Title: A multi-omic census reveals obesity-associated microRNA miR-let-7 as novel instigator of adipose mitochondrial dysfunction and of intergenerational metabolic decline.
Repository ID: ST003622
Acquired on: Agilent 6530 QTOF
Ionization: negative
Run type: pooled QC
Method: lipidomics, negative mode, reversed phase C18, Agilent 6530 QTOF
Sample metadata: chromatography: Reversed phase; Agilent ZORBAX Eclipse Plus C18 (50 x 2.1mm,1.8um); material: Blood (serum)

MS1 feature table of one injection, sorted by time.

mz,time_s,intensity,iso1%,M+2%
227.206,63,1.3e3,-,-
202.037,63,1.1e3,-,-
459.257,63,1.1e3,-,-
639.363,63,1.1e3,-,-
608.351,64,2.6e3,-,-
564.332,64,2.3e3,-,-
1203.678,64,1.8e3,67,-
774.442,64,1.3e3,-,-
527.308,64,1.2e3,-,-
1043.609,64,1.1e3,-,-
426.235,64,1.1e3,-,-
221.157,64,3.1e3,-,-
505.286,64,2.4e3,-,-
425.238,64,2.1e3,-,-
632.360,64,2.1e3,58,-
1169.676,64,1.3e3,75,-
299.259,65,2.0e3,-,-
573.343,65,1.5e3,-,-
344.235,65,1.5e3,-,-
314.984,65,1.1e3,-,-
203.036,65,1.1e3,-,-
433.068,65,1.1e3,-,-
656.336,65,1.1e3,-,-
1020.611,65,1.1e3,-,-
239.064,65,2.2e3,-,-
195.085,65,1.9e3,-,-
321.222,65,1.9e3,-,-
583.298,65,1.7e3,-,-
173.084,65,1.3e3,-,-
447.220,65,1.1e3,-,-
528.312,66,3.1e3,-,-
566.342,66,2.9e3,41,-
800.422,66,1.5e3,-,-
530.318,66,1.4e3,-,-
361.164,66,1.1e3,-,-
761.344,66,1.1e3,-,-
279.234,66,2.6e3,-,-
402.232,66,2.5e3,-,-
248.964,66,2.5e3,-,-
645.407,66,1.8e3,-,-
607.289,66,1.7e3,-,-
729.389,66,1.1e3,-,-
219.011,66,1.1e3,-,-
351.218,67,2.6e3,-,-
283.036,67,2.3e3,-,-
674.393,67,2.2e3,-,-
519.290,67,1.7e3,49,-
369.213,67,1.3e3,-,-
381.242,67,1.1e3,-,-
697.363,67,1.5e3,-,-
730.415,67,1.4e3,59,-
212.104,67,1.3e3,-,-
397.234,67,1.2e3,-,-
220.086,67,1.2e3,-,-
155.007,68,2.5e3,-,-
374.996,68,2.2e3,-,-
756.397,68,2.0e3,57,-
240.981,68,1.9e3,-,-
353.212,68,1.7e3,-,-
559.295,68,1.7e3,53,-
233.027,68,1.2e3,-,-
309.179,68,3.0e3,-,-
599.328,68,2.5e3,-,-
475.240,68,2.4e3,-,-
552.300,68,2.1e3,-,-
352.217,68,1.8e3,-,-
138.023,68,1.5e3,-,-
133.037,68,1.4e3,-,-
335.219,68,1.2e3,-,-
221.028,69,2.1e3,-,-
171.137,69,1.6e3,-,-
601.377,70,2.5e3,-,-
511.310,70,1.8e3,-,-
391.228,70,1.2e3,-,-
540.332,70,2.8e3,40,-
387.186,70,1.3e3,-,-
1213.682,71,2.7e3,56,26
632.377,71,1.3e3,-,-
1627.007,71,1.1e3,90,-
794.342,72,2.4e3,43,-
1207.667,72,2.3e3,67,-
240.978,72,2.0e3,-,-
236.976,72,1.7e3,-,-
515.276,72,1.5e3,-,-
592.311,72,1.4e3,-,-
684.371,72,1.1e3,-,-
686.375,72,2.2e3,-,-
435.256,72,1.4e3,-,-
515.271,72,1.3e3,-,-
183.006,72,1.3e3,-,-
212.102,72,1.1e3,-,-
217.165,72,1.1e3,-,-
473.255,72,1.1e3,-,-
292.032,73,3.0e3,-,-
502.297,73,2.7e3,36,-
532.310,73,1.9e3,36,-
441.268,73,1.9e3,36,-
612.323,73,1.4e3,-,-
1295.681,73,1.3e3,55,-
467.287,73,1.3e3,-,-
1571.016,73,1.3e3,73,-
761.453,73,1.2e3,78,-
588.355,73,1.1e3,-,-
531.336,74,2.1e3,-,-
282.256,74,1.2e3,-,-
723.385,74,1.2e3,-,-
1594.013,74,2.6e3,56,22
389.293,74,2.3e3,-,-
1100.694,74,1.4e3,-,-
219.009,74,1.4e3,-,-
250.013,74,1.1e3,-,-
668.344,75,3.1e3,49,-
475.224,75,2.4e3,-,-
800.362,75,1.8e3,-,-
947.609,75,1.5e3,-,-
876.341,75,1.5e3,-,-
249.980,75,1.4e3,-,-
225.010,75,2.3e3,-,-
719.359,75,1.8e3,-,-
253.038,75,1.7e3,-,-
1157.694,75,1.4e3,-,-
431.236,76,1.6e3,-,-
413.272,76,1.5e3,-,-
294.183,76,1.5e3,-,-
295.230,76,2.8e3,21,-
374.999,76,1.8e3,-,-
253.146,76,1.2e3,-,-
365.269,77,1.9e3,-,-
195.086,77,1.5e3,-,-
397.241,77,1.4e3,-,-
317.177,77,1.4e3,-,-
377.230,77,1.2e3,-,-
584.351,77,1.9e3,-,-
387.202,77,1.6e3,-,-
269.091,78,2.0e3,-,-
247.173,78,1.5e3,-,-
202.041,78,1.4e3,-,-
447.209,78,1.3e3,-,-
335.219,78,1.2e3,-,-
197.053,78,2.1e3,-,-
292.035,79,2.5e3,-,-
241.063,79,1.8e3,-,-
303.005,79,1.4e3,-,-
375.180,79,1.3e3,-,-
610.366,79,1.1e3,-,-
363.180,80,1.8e3,-,-
598.374,80,1.7e3,-,-
241.220,80,1.6e3,-,-
634.339,80,1.5e3,-,-
640.383,80,1.4e3,-,-
211.173,80,2.6e3,-,-
217.126,80,2.2e3,-,-
225.063,80,2.2e3,-,-
826.375,80,2.1e3,-,-
165.044,80,2.1e3,-,-
225.012,80,1.9e3,-,-
717.421,80,1.4e3,-,-
1183.708,80,1.4e3,74,-
640.372,80,1.2e3,-,-
638.336,80,1.2e3,-,-
514.327,81,1.3e3,-,-
712.351,81,1.2e3,-,-
1265.714,81,1.1e3,65,-
664.388,81,1.6e3,-,-
820.355,82,2.0e3,54,-
902.359,82,1.5e3,59,-
381.259,82,1.4e3,-,-
203.032,82,1.1e3,-,-
760.346,82,1.1e3,-,-
367.234,82,2.7e3,28,-
101.007,82,1.7e3,-,-
209.008,82,1.4e3,-,-
181.012,83,1.4e3,-,-
375.189,83,1.2e3,-,-
388.033,83,1.2e3,-,-
128.038,83,1.1e3,-,-
225.008,84,2.2e3,-,-
673.398,84,1.8e3,-,-
475.217,84,1.7e3,-,-
956.967,84,1.1e3,-,-
224.028,85,2.8e3,-,-
292.031,85,2.0e3,-,-
415.309,85,1.7e3,-,-
560.300,85,1.8e3,-,-
291.202,86,1.6e3,-,-
300.013,86,1.6e3,-,-
425.271,86,1.6e3,-,-
470.301,86,1.3e3,-,-
225.009,87,2.6e3,-,-
422.143,87,1.5e3,-,-
203.030,88,1.3e3,-,-
321.007,88,1.2e3,-,-
221.027,88,1.9e3,-,-
541.370,88,1.3e3,-,-
255.015,88,1.1e3,-,-
629.368,89,2.7e3,-,-
454.269,89,2.6e3,-,-
630.376,89,2.1e3,-,-
536.267,89,1.8e3,-,-
373.017,89,1.4e3,-,-
